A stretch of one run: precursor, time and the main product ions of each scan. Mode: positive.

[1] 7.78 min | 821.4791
     mass    Height
===================
 145.0657       477
 151.0714       495
 157.1240       542
 175.0907       458
 229.1355       449
 303.1791       523
 323.1997       458
 330.2035       477
 341.1870       579
 396.2675       439
 400.2831       477
 401.2831       449
 412.2258       701
 414.2619       813
 416.2200       916
 428.2202       561
 429.2271       664
 432.2018       757
 446.2345      1000
 465.1919       467
 758.4360       542
 819.4498       635

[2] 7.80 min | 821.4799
     mass    Height
===================
 154.0775       281
 158.9601       324
 159.1168       281
 176.8804       287
 187.0953       265
 232.1424       530
 287.3056       297
 384.2379       259
 396.2508       351
 404.2219       259
 411.2425       265
 414.2551       357
 416.2217       546
 428.2261       303
 431.2413       281
 431.9966       276
 446.2332      1000
 447.2318       530
 466.1738       362
 473.2780       319
 506.2539       292
 665.4576       308

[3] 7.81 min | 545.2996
     mass    Height
===================
 158.1056       603
 175.1299       685
 187.0926       644
 216.1648       603
 222.0982       726
 246.1539       617
 254.0791       671
 260.1841       685
 277.1618       822
 287.1943       644
 300.1331       617
 302.2227       658
 318.1900      1000
 341.1767       685
 350.2377       918
 367.2208       658
 379.1621       617
 396.2627       658
 438.3029       671
 542.3250       685
 542.6837       699
 543.2883       630

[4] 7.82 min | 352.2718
     mass    Height
===================
 143.0775       518
 165.0467       470
 173.1283       482
 185.0290       422
 195.1812       506
 198.9894       627
 209.1469       530
 221.1466       434
 222.1897       566
 253.1943       470
 264.9823       579
 267.1629      1000
 271.1637       470
 274.2070       434
 285.1657       904
 285.2038       579
 286.1791       446
 290.1795       590
 303.1935       434
 314.1637       590
 320.1500       446
 333.1997       663

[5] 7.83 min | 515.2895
     mass    Height
===================
 157.0510       523
 167.1423       628
 174.0791      1000
 206.0499       581
 214.1879       547
 221.1496       547
 223.1489       581
 227.1845       663
 247.1536       558
 248.0837       558
 261.1401       651
 325.3917       709
 330.2383       547
 336.2312       640
 384.2745       605
 445.2794       802
 447.1376       535
 463.6667       547
 474.4597       581
 512.2613       802
 512.3298       930
 513.3367       791

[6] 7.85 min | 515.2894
     mass    Height
===================
  91.0577       279
 117.0792       255
 143.0815       250
 159.1207       259
 162.1171       259
 174.0874      1000
 175.0968       409
 220.0780       341
 229.2222       336
 230.1937       250
 239.0582       279
 267.1656       255
 269.1874       610
 336.2319       264
 366.2363       601
 367.2436       798
 395.2212       264
 398.2129       634
 460.1770       274
 485.1539       259
 511.3353       288
 513.3615       428

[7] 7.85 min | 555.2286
     mass    Height
===================
  45.0381        81
  89.0721        88
 101.0344       108
 109.1493        86
 146.1061        81
 178.1584        98
 211.0574        81
 238.7813        83
 250.1416       103
 256.1802        86
 299.1960      1000
 300.1976        85
 302.0807        85
 343.2065        83
 374.1592       103
 376.1605        98
 390.1612       108
 406.1818       510
 407.1834       382
 408.1786       420
 455.2124        81
 521.2477        96

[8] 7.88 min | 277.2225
     mass    Height
===================
 110.0096       455
 130.0842       475
 131.0621       525
 147.0304       505
 149.0232       525
 149.1287       404
 158.1231       445
 163.1019       475
 164.1610       475
 167.0885       475
 182.0930       384
 193.1124       333
 212.1485       364
 215.1477       475
 225.2054       495
 233.2292       445
 243.2068       414
 255.1270       414
 261.2155       414
 275.1641      1000

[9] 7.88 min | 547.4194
     mass    Height
===================
 109.0993        41
 127.1118        37
 135.1167        41
 153.0245        39
 177.9195        56
 209.1329        41
 229.1049        37
 243.1033        37
 293.1792       657
 294.1834       128
 302.2815        38
 311.1884      1000
 312.1910       170
 329.1998       161
 330.2061        79
 394.9049        38
 413.2414        59
 519.3051        38
 544.2897        39
 545.2762        81
 545.3191        85
 545.3733        62

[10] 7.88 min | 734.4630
     mass    Height
===================
 166.0637        80
 174.0891       472
 190.0990        72
 254.1504       159
 280.8984        83
 310.1767        83
 322.2086       529
 325.2237       109
 329.1656        73
 339.2032       107
 353.2309       151
 354.2312       124
 366.2393       198
 367.2480        99
 371.2541        80
 374.2216        96
 380.2130        80
 384.1983        87
 415.2150       125
 416.2217      1000
 417.2215       317
 732.4282       481

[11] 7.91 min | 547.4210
     mass    Height
===================
 199.0654        41
 212.9346        43
 242.1049        43
 251.8188        42
 284.1363        42
 293.1786      1000
 294.1790       204
 295.1698        66
 295.1956        44
 297.1759        38
 299.1902        62
 311.1891       839
 312.1887       226
 313.2032        59
 315.1878        43
 329.1992       351
 330.2038        69
 446.3178        42
 452.2405        43
 514.2826        49
 516.3472        40
 545.2971       106

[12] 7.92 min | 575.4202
     mass    Height
===================
 107.0860        32
 134.1100        24
 137.0647        26
 146.1100        27
 205.8134        25
 220.0800        26
 296.2159        29
 299.1947      1000
 300.1470        28
 300.1965       316
 301.2038        26
 318.2389        29
 319.2149        24
 323.1965        75
 325.2046        27
 496.0115        25
 531.4200        26
 532.4275        33
 535.4017        33
 542.8786        24
 549.4384        27
 573.4493        28

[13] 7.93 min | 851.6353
     mass    Height
===================
 102.8672        53
 130.1592        49
 143.1112        51
 159.0807        50
 166.9909        65
 189.1673        53
 234.0891        50
 236.0951        50
 246.8633        54
 299.1942      1000
 300.1991       255
 301.2003        75
 311.1907        59
 314.6903        58
 341.1791       250
 343.1934        87
 383.7216        50
 439.3030        73
 439.3329        51
 576.4038        65
 594.4804        65
 849.2101        59

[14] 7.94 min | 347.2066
     mass    Height
===================
 105.0670       351
 107.0839       403
 117.0728       299
 119.0883       426
 128.9675       328
 131.0758       321
 152.9999       388
 163.9851       299
 184.9861       336
 249.8743       448
 251.0838       306
 295.7771       426
 297.1204       396
 299.1939      1000
 301.0821       306
 303.1403       343
 305.1117       358
 308.2450       328
 309.1473       828
 309.2184       351
 327.1613       694
 327.2655       328

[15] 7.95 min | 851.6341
     mass    Height
===================
 137.0437       151
 299.1947      1000
 300.1964       384
 301.2029       125
 307.1488        91
 341.1825       690
 342.1927       110
 343.1922       397
 359.2252        94
 361.2012       147
 363.2120        91
 371.2561       108
 385.2115        91
 398.2223       134
 439.2993       161
 464.2540       116
 593.3773       106
 595.4106       154
 597.4372        91
 601.2660       106
 847.5087        92
 848.4271        94

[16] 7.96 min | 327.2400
     mass    Height
===================
  95.0813       123
 103.0711       130
 109.0950       123
 117.0684       120
 133.0999       273
 143.0825       202
 149.0935       157
 151.1443       113
 159.0804       108
 171.1178       113
 181.1275       145
 189.0138       108
 227.1328       140
 244.1842       111
 247.1601       128
 255.2286       108
 284.3008       133
 287.3188       111
 298.8378       106
 300.1914       108
 309.1503       108
 325.2136      1000

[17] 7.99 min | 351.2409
     mass    Height
===================
 106.9398       308
 112.9874       321
 146.8712       359
 165.0138       333
 168.0212       340
 170.9724       352
 181.0873       371
 185.0126       308
 192.9940       321
 200.1566       352
 200.9978       327
 203.0201       321
 213.0336       447
 214.8384       308
 215.1565       327
 249.0224       315
 267.1744       315
 293.1758       371
 309.1543       950
 328.1727      1000
 330.1667       346
 349.2106       950

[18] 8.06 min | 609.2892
     mass    Height
===================
 435.2161       263
 476.2215       372
 477.2230       427
 485.2317       481
 489.2080       259
 494.2673       331
 499.2205       266
 502.2266       270
 503.2405       369
 504.2458       399
 515.2371       393
 521.2401       413
 523.2374       314
 531.2342       929
 549.2444       382
 550.2552      1000
 551.2590       427
 559.2275       358
 560.2385       386
 564.2627       410
 591.2578       648
 592.2375       307

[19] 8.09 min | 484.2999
     mass    Height
===================
 118.1219       500
 133.0681       628
 151.1524       558
 174.0924       558
 208.9864       582
 229.2213       860
 234.1514       547
 237.2211      1000
 238.2268       500
 243.2291       709
 255.2269       907
 287.1609       512
 305.1259       535
 340.2051       605
 341.1859       651
 349.2145       977
 350.2110       954
 360.2410       547
 383.2358       512
 415.1793       570
 450.0560       558
 481.2656       535

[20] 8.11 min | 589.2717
     mass    Height
===================
 119.0864       239
 141.0782       171
 173.1367       189
 204.0445       333
 273.1168       348
 287.1339       186
 290.1512       348
 314.1096       195
 344.2084       168
 377.9931       162
 388.1378       729
 389.1440       292
 390.1388       177
 413.1252       203
 527.2697      1000
 528.2553       330
 528.2878       177
 529.2857       239
 561.2696       177
 562.2587       230
 587.2824       221
 587.5082       239

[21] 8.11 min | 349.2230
     mass    Height
===================
  82.9144       948
  91.0535       776
  95.0834       707
 116.9826       759
 137.1324       966
 148.1137       914
 159.0833       724
 159.1184       793
 161.1003       879
 172.1039       741
 202.1355       707
 209.0094       810
 215.1801       741
 236.1901       707
 268.0210      1000
 286.0288       741
 294.8472       724
 304.2470       810
 305.2511       741
 308.9376       862
 347.1855       879
 347.2137       948

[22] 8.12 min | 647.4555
     mass    Height
===================
 119.0873        21
 211.9488        21
 262.1592        30
 287.3296        20
 325.2687        22
 327.2191        24
 328.2232        26
 343.1943      1000
 343.3215        28
 344.1991       306
 345.2039        62
 347.1901        32
 349.2128        52
 361.2060       180
 362.2070        57
 363.2267        31
 376.2356        31
 644.4277        24
 645.4588        38

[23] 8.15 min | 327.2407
     mass    Height
===================
 105.0675        86
 107.0881        81
 114.0243        74
 119.0841        87
 132.9945        79
 133.0312        79
 133.0611        86
 136.1134        77
 147.1132        81
 201.1744        82
 221.1472        89
 229.1833        76
 236.1777        81
 250.0127        82
 252.9701        74
 259.2028        92
 280.7451        97
 297.8310        91
 299.1444        79
 310.8011        74
 325.2150        94
 325.2714      1000

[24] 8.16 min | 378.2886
     mass    Height
===================
 105.0772       366
 121.1081       336
 155.1417       374
 162.9851       382
 206.0562       366
 239.0061       313
 263.2106       298
 279.1966       435
 293.1782      1000
 311.1791       504
 323.2671       305
 329.1910       366
 340.1861       382
 343.1405       382
 344.2018       557
 345.2303       366
 353.3275       382
 364.1458       420
 371.2171       374
 376.2325       969
 376.2817       527
 376.3210       336

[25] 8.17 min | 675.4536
     mass    Height
===================
  52.9980        80
 148.1111        85
 149.9382        93
 161.1406        91
 187.1171        82
 201.1236        82
 220.9962        93
 318.2390       149
 328.2204       101
 349.2101      1000
 350.2137       366
 351.2133        88
 368.2933       162
 371.2594       151
 372.1743       112
 373.2736       130
 374.2526        85
 601.2286       137
 641.2492        88
 672.3800        96
 673.4188       143
 673.5426       112

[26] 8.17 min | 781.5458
     mass    Height
===================
 177.0912       395
 193.1268       349
 206.1704       303
 229.1159       349
 245.1152       415
 245.1535       318
 305.2458       754
 306.2581       456
 324.7358       421
 327.2246       374
 343.1930      1000
 344.1962       446
 361.2096       390
 383.2032       415
 403.2222       431
 413.2549       339
 481.3331       354
 648.4392       328
 649.4455       451
 778.4546       339
 779.4271       441
 779.5062       487

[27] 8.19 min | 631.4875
     mass    Height
===================
 122.1067        39
 240.1612        38
 312.0462        51
 318.2426        42
 323.1596        38
 324.2231        40
 325.2164        73
 325.2711        78
 327.2283      1000
 327.8058        38
 328.2334       318
 329.2281        58
 329.2740        41
 343.1931        44
 345.2366        97
 349.2066       134
 350.2205        52
 388.3434        37
 430.2320        37
 629.1927        71
 629.3800        42
 631.4804        97

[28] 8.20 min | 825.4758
     mass    Height
===================
 202.1259       483
 219.1010       338
 242.1134       413
 290.1262       487
 327.2154       368
 338.2110       388
 349.2189       438
 370.2350       343
 382.2285       338
 398.2273       483
 416.2268       528
 430.2053       378
 430.2456       686
 432.2034       493
 446.1734       428
 448.2151       612
 450.2359       328
 464.1853       413
 522.6010       353
 627.3171       353
 823.4615      1000
 823.5375       433

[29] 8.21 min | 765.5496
     mass    Height
===================
 148.0701       430
 162.0616       421
 245.1453       553
 260.2132       455
 286.8169       446
 307.1700       421
 310.1876       430
 322.2179       678
 327.2282       868
 343.1997       479
 395.1941       479
 396.2574       768
 405.2032       430
 413.2742       545
 416.2137       512
 461.0149       463
 465.3266       686
 481.3380       545
 649.4553       479
 762.4249       504
 762.4943       553
 763.4210      1000

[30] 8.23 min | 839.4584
     mass    Height
===================
 159.1137       290
 177.0954       290
 202.1228       545
 243.1537       290
 287.1601       375
 290.1237       420
 302.1198       425
 316.1888       300
 319.1900       465
 322.0989       325
 337.2101       300
 384.2277       320
 385.2485       290
 398.2278      1000
 399.2341       360
 463.1703       355
 464.1955       655
 465.2022       340
 477.3079       300
 599.4389       335
 655.3127       355
 837.4705       480

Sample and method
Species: Cyanobacteria
Instrument: maXis
Method: maXis instrument
Study: Cyanobacterial collection Plate31
Accession: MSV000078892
